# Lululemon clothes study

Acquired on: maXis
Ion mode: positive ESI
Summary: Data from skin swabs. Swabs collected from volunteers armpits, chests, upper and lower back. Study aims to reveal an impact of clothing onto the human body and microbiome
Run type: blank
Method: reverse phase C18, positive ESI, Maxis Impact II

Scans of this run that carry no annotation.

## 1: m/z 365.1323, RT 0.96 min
strong (>30%): 365.137
medium (5-30%): 223.110 231.084 272.089 294.017 314.103 349.201

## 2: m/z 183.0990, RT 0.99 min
strong (>30%): 97.967 148.975 159.968 177.982 183.100
medium (5-30%): 109.066 125.062 136.953 140.046 149.097 165.130 167.103 174.074

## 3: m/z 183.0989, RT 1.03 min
strong (>30%): 159.969 183.100
medium (5-30%): 113.963 125.037 137.095 137.132 141.941 141.961 142.970 145.006 156.145 160.977 165.086 165.107 166.095 175.019 177.979 180.959

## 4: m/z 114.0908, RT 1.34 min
strong (>30%): 114.091
medium (5-30%): 97.063

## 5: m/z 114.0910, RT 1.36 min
strong (>30%): 114.093
medium (5-30%): 113.026

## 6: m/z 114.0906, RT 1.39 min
strong (>30%): 114.092
medium (5-30%): 97.061

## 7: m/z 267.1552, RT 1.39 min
strong (>30%): 249.137 267.157
medium (5-30%): 161.134 177.035 185.119 187.143 245.048 245.082 247.069

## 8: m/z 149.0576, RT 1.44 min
strong (>30%): 149.060
medium (5-30%): 84.690 105.227 105.334

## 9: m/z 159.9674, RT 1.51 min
strong (>30%): 112.966 115.076 131.969 141.929

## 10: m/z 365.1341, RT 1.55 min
strong (>30%): 365.136
medium (5-30%): 101.061 141.094 195.121 209.074 216.021 237.021 243.099 288.033 362.422 363.173

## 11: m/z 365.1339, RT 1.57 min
strong (>30%): 365.138
medium (5-30%): 101.061 113.093 115.076 115.108 167.067 182.089 183.101 243.066 349.201

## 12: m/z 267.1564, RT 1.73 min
strong (>30%): 267.156
medium (5-30%): 115.076 143.108 221.969 222.230 231.050 249.145 249.183 252.217

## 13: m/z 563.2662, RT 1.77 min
strong (>30%): 249.155
medium (5-30%): 125.095 217.044 228.207 249.117 249.242 249.912 250.120 250.154 250.162 337.102 337.196 338.118 338.220 365.136 366.274 420.036 507.550

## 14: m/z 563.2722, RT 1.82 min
strong (>30%): 249.158 250.159
medium (5-30%): 169.011 184.009 249.248 249.289 251.126 266.148 267.163 337.104 338.107 344.006 359.158 368.178 373.100 480.991 487.987 521.071

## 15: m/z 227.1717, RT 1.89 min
strong (>30%): 100.112 227.175
medium (5-30%): 95.043 105.031 109.099 121.105 125.088 127.076 127.110 129.094 149.031 149.059 153.089 161.964 191.106 191.175 209.153 211.101

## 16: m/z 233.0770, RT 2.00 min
strong (>30%): 233.080
medium (5-30%): 152.963 157.084 215.028 215.115 217.139

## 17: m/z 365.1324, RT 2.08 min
strong (>30%): 365.135
medium (5-30%): 152.139 181.085 215.024 233.080 247.065 260.998 262.897 283.000 301.065 309.230 311.053 313.186 319.088 321.151 331.193 347.320 363.239

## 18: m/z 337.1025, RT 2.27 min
strong (>30%): 337.105
medium (5-30%): 87.047 171.107 209.080 248.024 296.038 319.060 319.280 335.222
weak (<5%): 182.078 224.071 313.891 335.144

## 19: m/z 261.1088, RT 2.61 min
strong (>30%): 261.109
medium (5-30%): 123.081 141.090 209.146 233.083 243.090

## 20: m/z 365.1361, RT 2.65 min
strong (>30%): 365.139
medium (5-30%): 89.061 115.110 118.999 231.069 263.081 295.162 345.160 347.317 349.153 363.156 363.270

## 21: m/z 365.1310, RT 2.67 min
strong (>30%): 87.045 175.134 194.083 201.069 223.098 243.149 244.082 363.182 363.216

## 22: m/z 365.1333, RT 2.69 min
strong (>30%): 365.133
medium (5-30%): 102.062 159.143 221.082 244.097 247.131 311.190 321.041 347.305 348.189

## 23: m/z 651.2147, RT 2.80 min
strong (>30%): 337.103
medium (5-30%): 272.055 298.992 311.819 331.722 338.111 339.126 343.076 346.056 384.047 467.087 507.052 534.049 585.001 631.570

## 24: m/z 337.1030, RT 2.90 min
strong (>30%): 337.103
medium (5-30%): 101.067 225.006 281.130 302.120 319.238 324.802
weak (<5%): 318.182 335.418

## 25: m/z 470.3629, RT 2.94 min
strong (>30%): 453.342
medium (5-30%): 173.158 182.150 197.043 209.162 210.150 213.064 229.044 237.165 246.161 326.276 336.226 355.064 435.330 436.331 454.344 454.438 455.357

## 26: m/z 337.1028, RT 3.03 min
strong (>30%): 337.102
medium (5-30%): 145.061 223.092 231.032 241.067 254.187 255.070 273.071 284.223 285.070 293.125 315.159
weak (<5%): 235.035 333.753 335.184 335.217

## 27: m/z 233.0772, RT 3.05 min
strong (>30%): 233.080
medium (5-30%): 85.066 101.061 123.056 173.082 208.053 231.292

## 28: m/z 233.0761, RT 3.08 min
strong (>30%): 233.079
medium (5-30%): 217.024

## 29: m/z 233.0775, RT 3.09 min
strong (>30%): 233.077
medium (5-30%): 110.068 115.962 169.906 191.076 191.952 197.116 207.089 215.174 217.109 231.035

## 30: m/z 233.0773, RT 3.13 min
strong (>30%): 233.080
medium (5-30%): 105.035 162.136 167.949 191.021 197.997 211.008 215.042 217.106 224.047

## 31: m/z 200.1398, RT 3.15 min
strong (>30%): 93.069 141.962 162.083 170.095 177.958 183.098

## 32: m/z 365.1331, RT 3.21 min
strong (>30%): 365.138
medium (5-30%): 117.084 123.119 153.055 230.137 233.080 257.169 284.181 308.993 317.121 323.025 328.915 347.429 363.221

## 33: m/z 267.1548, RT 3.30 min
strong (>30%): 267.156
medium (5-30%): 109.061 113.078 123.116 195.013 207.132 209.097 217.194 231.220 234.008 247.134 249.148
weak (<5%): 188.984

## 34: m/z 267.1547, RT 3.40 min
strong (>30%): 189.137 267.153
medium (5-30%): 107.082 183.106 202.946 207.015 227.036 244.064 249.120 251.127

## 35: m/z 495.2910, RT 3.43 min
strong (>30%): 495.293
medium (5-30%): 333.060
weak (<5%): 92.050 103.037 114.055 157.050 225.116 239.151 267.144 323.078 334.077 337.104 370.004 376.097 404.887 424.715 476.266 493.322

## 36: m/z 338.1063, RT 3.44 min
strong (>30%): 115.037 241.123 323.200 338.105

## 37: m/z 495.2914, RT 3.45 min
strong (>30%): 495.294
medium (5-30%): 133.086 178.078 244.936 291.006 295.155 329.218 333.062 335.094 337.102 338.113 405.076 477.315 478.029 480.588 486.574 493.204 493.281

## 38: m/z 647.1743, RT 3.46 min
strong (>30%): 333.060 334.067 337.104 502.040
medium (5-30%): 282.990 290.039 305.895 335.067 337.071 338.120 339.120 345.009 389.096 426.996 441.032 496.087 555.173 602.447

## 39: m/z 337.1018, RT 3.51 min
strong (>30%): 337.104
medium (5-30%): 163.074 177.109 189.033 231.005 295.206 303.042 317.086 319.363 320.118 335.137
weak (<5%): 124.044 277.128 335.225

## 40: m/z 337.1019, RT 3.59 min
strong (>30%): 337.104
medium (5-30%): 109.099 173.095 175.090 281.137 285.145 305.171 335.188
weak (<5%): 207.049 319.156

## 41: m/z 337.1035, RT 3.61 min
strong (>30%): 337.106
medium (5-30%): 107.068 129.051 133.089 261.927 299.131 335.094 335.222
weak (<5%): 127.857 267.907

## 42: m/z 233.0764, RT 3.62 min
strong (>30%): 233.078
medium (5-30%): 93.062 115.072 165.022 197.004 215.025 217.109 221.077
weak (<5%): 212.057

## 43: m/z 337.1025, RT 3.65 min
strong (>30%): 337.106
medium (5-30%): 257.130 281.862 335.180
weak (<5%): 272.924 303.195

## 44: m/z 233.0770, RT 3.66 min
strong (>30%): 233.079
medium (5-30%): 101.063 110.975 202.042 215.168 217.095

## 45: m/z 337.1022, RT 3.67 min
strong (>30%): 337.103
medium (5-30%): 277.144 290.972 302.103 310.233 320.143 321.159 335.013 335.137 335.187
weak (<5%): 178.969 311.282

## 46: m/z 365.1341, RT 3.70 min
strong (>30%): 365.133
medium (5-30%): 105.033 117.099 173.158 183.098 209.080 220.991 249.149 303.014 311.131

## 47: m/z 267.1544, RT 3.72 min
strong (>30%): 157.102 249.145 251.186 267.155
medium (5-30%): 107.084 167.098 203.142 205.125 205.159 257.868 265.143

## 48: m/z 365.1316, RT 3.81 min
strong (>30%): 365.134
medium (5-30%): 101.045 153.056 203.127 217.000 222.081 254.072 265.048 329.028 349.051 349.256 363.203

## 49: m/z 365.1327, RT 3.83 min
strong (>30%): 365.136
medium (5-30%): 115.063 117.088 120.988 191.062 204.091 207.029 209.100 235.087 283.026 309.856 327.088 331.058 347.168 348.289 362.275 363.113 363.151

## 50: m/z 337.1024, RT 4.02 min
strong (>30%): 337.103
medium (5-30%): 181.086 275.116
weak (<5%): 160.993 161.084 168.096 169.092 172.034 194.039 223.095 233.984 273.105 321.099 335.220

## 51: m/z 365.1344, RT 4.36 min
strong (>30%): 365.132
medium (5-30%): 140.065 151.095 195.136 236.084 243.094 251.123 295.031 296.182 329.246 332.205 347.183 349.171 349.223 360.859 363.174

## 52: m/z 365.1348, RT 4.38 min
strong (>30%): 365.131
medium (5-30%): 105.029 124.950 285.057 303.020 305.017 305.173 307.146 321.904 325.056 325.225 347.257 363.208
weak (<5%): 137.144

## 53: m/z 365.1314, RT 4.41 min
strong (>30%): 365.135
medium (5-30%): 151.097 173.156 349.212 363.175 363.209
weak (<5%): 228.054 252.973

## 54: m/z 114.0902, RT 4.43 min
strong (>30%): 114.090

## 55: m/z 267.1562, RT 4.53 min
strong (>30%): 233.152 267.156
medium (5-30%): 185.008 209.120 223.136 234.123 249.145

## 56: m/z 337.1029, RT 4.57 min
strong (>30%): 337.105
medium (5-30%): 115.114 143.103 193.113 297.081 321.169 335.185 335.272
weak (<5%): 333.266 335.079

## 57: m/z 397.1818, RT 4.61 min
strong (>30%): 397.183
medium (5-30%): 119.079 243.085 284.107 311.141 337.079 386.812
weak (<5%): 245.812 286.134 312.172 337.383

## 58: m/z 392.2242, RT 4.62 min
strong (>30%): 113.061 114.061
medium (5-30%): 114.046 219.145 223.098 248.046 339.141 357.975 375.105 375.988 376.143 377.980 390.199 390.251 392.228

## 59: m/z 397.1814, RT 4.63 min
strong (>30%): 397.183
medium (5-30%): 197.001 209.071 232.108 273.091 337.101 338.100 339.101 339.218 375.197 387.043
weak (<5%): 155.101 381.200 393.040 395.092

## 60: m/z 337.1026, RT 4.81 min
strong (>30%): 337.105
medium (5-30%): 335.219
weak (<5%): 151.098 171.105 203.120 238.124 239.056 261.044 273.187 319.274 321.088

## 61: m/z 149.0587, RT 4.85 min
strong (>30%): 149.060
medium (5-30%): 89.939 116.101

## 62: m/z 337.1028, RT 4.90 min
strong (>30%): 337.104
medium (5-30%): 183.031 273.127 278.146 335.181
weak (<5%): 298.129 313.091

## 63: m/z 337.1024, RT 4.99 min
strong (>30%): 337.105
medium (5-30%): 123.114 124.110 133.012 136.054 189.093 208.010 239.058 245.072 267.154 285.097 334.113
weak (<5%): 335.363

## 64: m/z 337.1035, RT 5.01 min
strong (>30%): 337.105
medium (5-30%): 124.121 136.058 151.097 169.131 177.019 225.122 289.005 307.147 319.281 331.657 335.174
weak (<5%): 101.045 215.849 314.138 320.032 321.262

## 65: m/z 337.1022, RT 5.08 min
strong (>30%): 337.103
medium (5-30%): 101.059 135.069 202.030 227.059 284.858 301.265 321.061
weak (<5%): 313.675 315.862

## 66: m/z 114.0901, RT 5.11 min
strong (>30%): 114.091
medium (5-30%): 77.007

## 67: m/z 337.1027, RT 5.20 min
strong (>30%): 337.102
medium (5-30%): 153.066 167.106 173.142 224.990 238.154 291.192 320.109 335.191
weak (<5%): 278.082

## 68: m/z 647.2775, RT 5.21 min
strong (>30%): 337.100 437.191
medium (5-30%): 243.025 281.136 337.155 437.049 437.109 437.143 437.319 438.146 438.204 440.699 452.106 455.160 459.039 485.211 502.247 611.324

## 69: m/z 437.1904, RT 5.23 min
strong (>30%): 437.192
medium (5-30%): 89.050 183.063 196.138 202.107 233.077 251.152 266.104 303.125 324.268 328.159 370.142 409.302 435.270 435.673
weak (<5%): 315.092 381.161

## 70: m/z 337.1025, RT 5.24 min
strong (>30%): 337.102
medium (5-30%): 155.109 211.075 220.929 305.007 306.927 332.873 335.177
weak (<5%): 294.864 318.132

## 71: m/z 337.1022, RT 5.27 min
strong (>30%): 237.032 289.148 307.057 334.759 335.184
medium (5-30%): 231.821

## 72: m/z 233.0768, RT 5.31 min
strong (>30%): 233.077
medium (5-30%): 143.110 197.152 199.103 213.096 215.002 215.028 215.999

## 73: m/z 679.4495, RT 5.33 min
strong (>30%): 133.970 176.132 213.114 253.059 264.132 267.151 282.990 319.160 337.073 337.106 349.261 365.137 396.869 426.453 474.838 525.287 658.452 675.905

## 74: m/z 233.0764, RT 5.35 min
strong (>30%): 233.078
medium (5-30%): 120.986 136.094 191.950 209.072 214.987 217.106 231.244 231.281
